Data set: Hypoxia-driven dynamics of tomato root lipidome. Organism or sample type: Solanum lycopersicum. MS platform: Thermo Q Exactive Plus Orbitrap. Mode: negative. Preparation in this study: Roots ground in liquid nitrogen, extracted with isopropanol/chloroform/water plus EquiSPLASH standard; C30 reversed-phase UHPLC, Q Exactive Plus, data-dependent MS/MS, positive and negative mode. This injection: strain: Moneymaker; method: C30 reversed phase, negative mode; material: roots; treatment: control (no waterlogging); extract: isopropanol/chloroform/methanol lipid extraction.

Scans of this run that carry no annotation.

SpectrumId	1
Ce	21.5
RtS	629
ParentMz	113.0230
{68.955, 54}
{68.994, 999}

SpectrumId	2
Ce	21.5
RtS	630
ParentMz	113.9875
{68.893, 41}
{68.994, 999}
{69.998, 748}
{88.875, 43}
{113.987, 182}

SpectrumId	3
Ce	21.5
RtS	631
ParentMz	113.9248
{68.994, 999}
{69.998, 905}
{97.930, 60}
{113.925, 580}

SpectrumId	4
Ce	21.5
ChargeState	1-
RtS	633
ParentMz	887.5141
{68.994, 165}
{112.984, 999}

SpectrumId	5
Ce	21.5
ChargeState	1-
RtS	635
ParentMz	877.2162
{78.930, 85}
{86.937, 75}
{87.927, 73}
{91.021, 999}
{107.907, 79}
{149.008, 96}
{165.040, 944}
{181.910, 81}
{212.221, 108}
{223.028, 961}
{239.059, 801}
{271.955, 82}
{281.152, 83}
{282.688, 83}
{297.049, 91}
{483.315, 94}
{495.063, 83}
{521.134, 88}
{623.036, 112}
{685.641, 93}
{873.354, 88}

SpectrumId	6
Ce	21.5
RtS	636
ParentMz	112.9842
{68.994, 999}
{112.984, 108}

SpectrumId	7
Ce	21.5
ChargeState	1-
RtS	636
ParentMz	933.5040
{100.932, 207}
{115.919, 584}
{158.974, 999}

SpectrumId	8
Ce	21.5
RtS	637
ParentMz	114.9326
{68.994, 451}
{97.930, 125}
{99.924, 693}
{114.933, 999}

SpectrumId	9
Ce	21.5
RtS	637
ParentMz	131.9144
{99.924, 205}
{100.932, 50}
{115.919, 999}

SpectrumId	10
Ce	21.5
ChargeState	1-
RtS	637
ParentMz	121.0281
{51.925, 51}
{58.467, 52}
{71.112, 260}
{71.116, 112}
{121.028, 999}

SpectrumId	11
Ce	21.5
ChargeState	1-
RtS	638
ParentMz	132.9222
{100.932, 72}
{115.919, 999}
{116.920, 49}
{132.922, 215}

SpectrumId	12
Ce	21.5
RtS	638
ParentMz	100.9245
{50.070, 34}
{100.924, 999}

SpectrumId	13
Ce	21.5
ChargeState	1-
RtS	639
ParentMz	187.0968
{99.924, 81}
{113.925, 114}
{125.096, 326}
{142.897, 84}
{143.897, 103}
{155.900, 57}
{158.892, 128}
{159.892, 201}
{187.097, 999}

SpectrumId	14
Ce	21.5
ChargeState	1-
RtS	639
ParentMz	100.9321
{57.861, 16}
{65.191, 15}
{69.837, 15}
{84.735, 14}
{85.129, 15}
{88.127, 14}
{97.263, 20}
{97.268, 53}
{100.932, 999}

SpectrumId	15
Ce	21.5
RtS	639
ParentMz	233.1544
{83.049, 18}
{128.907, 20}
{136.091, 20}
{233.154, 999}

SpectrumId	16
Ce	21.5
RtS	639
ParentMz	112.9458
{68.994, 999}

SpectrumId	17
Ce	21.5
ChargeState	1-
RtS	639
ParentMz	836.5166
{61.987, 999}
{196.240, 51}
{525.514, 42}
{691.209, 41}

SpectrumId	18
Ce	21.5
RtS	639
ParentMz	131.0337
{70.955, 123}
{85.064, 204}
{87.044, 529}
{99.924, 859}
{113.884, 153}
{113.925, 999}
{131.033, 269}

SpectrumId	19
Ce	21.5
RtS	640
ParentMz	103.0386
{57.033, 999}
{59.049, 199}
{90.065, 126}
{100.924, 430}
{103.038, 356}

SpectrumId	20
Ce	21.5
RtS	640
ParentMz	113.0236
{68.994, 999}

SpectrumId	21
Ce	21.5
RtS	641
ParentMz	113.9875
{68.994, 999}
{69.998, 937}
{97.930, 95}
{113.987, 228}

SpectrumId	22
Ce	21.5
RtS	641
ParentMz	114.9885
{68.994, 621}
{97.930, 109}
{99.924, 999}
{114.988, 65}

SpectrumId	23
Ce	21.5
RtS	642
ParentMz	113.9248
{68.994, 999}
{69.998, 899}
{70.965, 62}
{70.969, 106}
{97.930, 77}
{113.925, 821}

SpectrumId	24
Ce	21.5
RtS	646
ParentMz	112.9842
{68.994, 999}
{112.984, 106}

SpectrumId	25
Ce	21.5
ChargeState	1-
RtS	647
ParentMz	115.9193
{70.349, 30}
{99.924, 104}
{115.919, 999}

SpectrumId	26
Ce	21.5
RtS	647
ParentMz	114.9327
{51.969, 48}
{68.994, 370}
{97.930, 100}
{99.924, 576}
{114.933, 999}

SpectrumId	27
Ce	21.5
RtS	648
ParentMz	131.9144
{99.924, 231}
{115.919, 999}

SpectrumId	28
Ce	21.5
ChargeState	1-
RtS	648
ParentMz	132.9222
{100.932, 55}
{115.919, 999}
{116.920, 49}
{132.922, 198}

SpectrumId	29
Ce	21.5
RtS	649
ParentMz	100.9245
{99.858, 16}
{99.924, 415}
{100.903, 19}
{100.924, 641}
{100.932, 999}

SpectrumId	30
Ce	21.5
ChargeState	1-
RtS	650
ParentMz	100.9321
{99.924, 532}
{100.903, 18}
{100.924, 743}
{100.932, 999}

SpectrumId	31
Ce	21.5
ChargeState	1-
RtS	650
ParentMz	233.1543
{101.001, 20}
{167.873, 20}
{188.941, 28}
{219.058, 35}
{233.154, 999}

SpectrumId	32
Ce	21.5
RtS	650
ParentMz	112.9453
{68.994, 999}

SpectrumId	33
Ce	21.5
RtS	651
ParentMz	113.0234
{68.994, 999}

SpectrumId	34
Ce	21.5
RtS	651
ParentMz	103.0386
{52.912, 170}
{57.033, 999}
{59.049, 175}
{100.924, 752}
{103.039, 222}

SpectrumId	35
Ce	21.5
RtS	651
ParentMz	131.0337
{58.942, 172}
{60.067, 143}
{85.064, 184}
{87.044, 559}
{99.924, 747}
{100.084, 152}
{107.076, 140}
{113.925, 999}
{131.033, 280}

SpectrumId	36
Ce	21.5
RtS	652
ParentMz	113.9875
{68.994, 999}
{69.998, 858}
{97.930, 119}
{113.987, 153}

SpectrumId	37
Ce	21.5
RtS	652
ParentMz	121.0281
{57.151, 45}
{65.675, 41}
{72.350, 39}
{94.028, 42}
{97.268, 91}
{104.752, 50}
{107.242, 42}
{107.344, 41}
{121.028, 999}

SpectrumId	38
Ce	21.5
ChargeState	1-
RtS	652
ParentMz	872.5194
{100.932, 160}
{115.919, 474}
{158.974, 999}

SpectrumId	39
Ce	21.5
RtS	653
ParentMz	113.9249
{68.994, 999}
{69.998, 926}
{97.930, 88}
{113.925, 860}

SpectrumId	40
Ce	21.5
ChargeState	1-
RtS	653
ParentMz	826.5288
{68.994, 115}
{112.984, 999}
{766.529, 41}

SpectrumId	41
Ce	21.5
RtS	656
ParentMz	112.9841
{68.994, 999}
{112.984, 114}

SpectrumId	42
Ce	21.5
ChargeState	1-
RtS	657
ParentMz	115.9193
{70.786, 15}
{99.924, 105}
{115.919, 999}

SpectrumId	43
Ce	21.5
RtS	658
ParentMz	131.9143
{99.924, 209}
{100.932, 44}
{115.919, 999}

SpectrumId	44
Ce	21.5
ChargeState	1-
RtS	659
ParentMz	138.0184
{53.458, 57}
{58.209, 67}
{62.468, 53}
{70.292, 52}
{70.980, 61}
{71.109, 134}
{71.113, 201}
{76.568, 54}
{138.018, 999}

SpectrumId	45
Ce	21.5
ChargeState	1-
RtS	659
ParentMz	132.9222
{71.104, 43}
{100.932, 58}
{115.919, 999}
{116.919, 41}
{132.922, 200}

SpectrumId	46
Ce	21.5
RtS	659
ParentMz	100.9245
{99.924, 442}
{100.924, 610}
{100.932, 999}
{101.023, 23}

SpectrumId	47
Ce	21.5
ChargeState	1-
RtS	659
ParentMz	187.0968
{99.924, 92}
{113.925, 142}
{125.096, 377}
{142.897, 118}
{158.892, 106}
{159.893, 135}
{187.097, 999}

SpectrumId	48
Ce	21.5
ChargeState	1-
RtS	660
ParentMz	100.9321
{71.100, 77}
{100.932, 999}

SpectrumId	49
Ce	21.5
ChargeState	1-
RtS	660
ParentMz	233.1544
{60.820, 19}
{70.283, 114}
{70.288, 52}
{83.049, 23}
{96.728, 20}
{107.242, 19}
{188.944, 25}
{233.154, 999}

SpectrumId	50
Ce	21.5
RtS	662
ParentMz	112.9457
{68.994, 999}

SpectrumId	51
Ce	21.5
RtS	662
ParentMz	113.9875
{68.994, 999}
{69.998, 850}
{97.930, 131}
{113.987, 181}
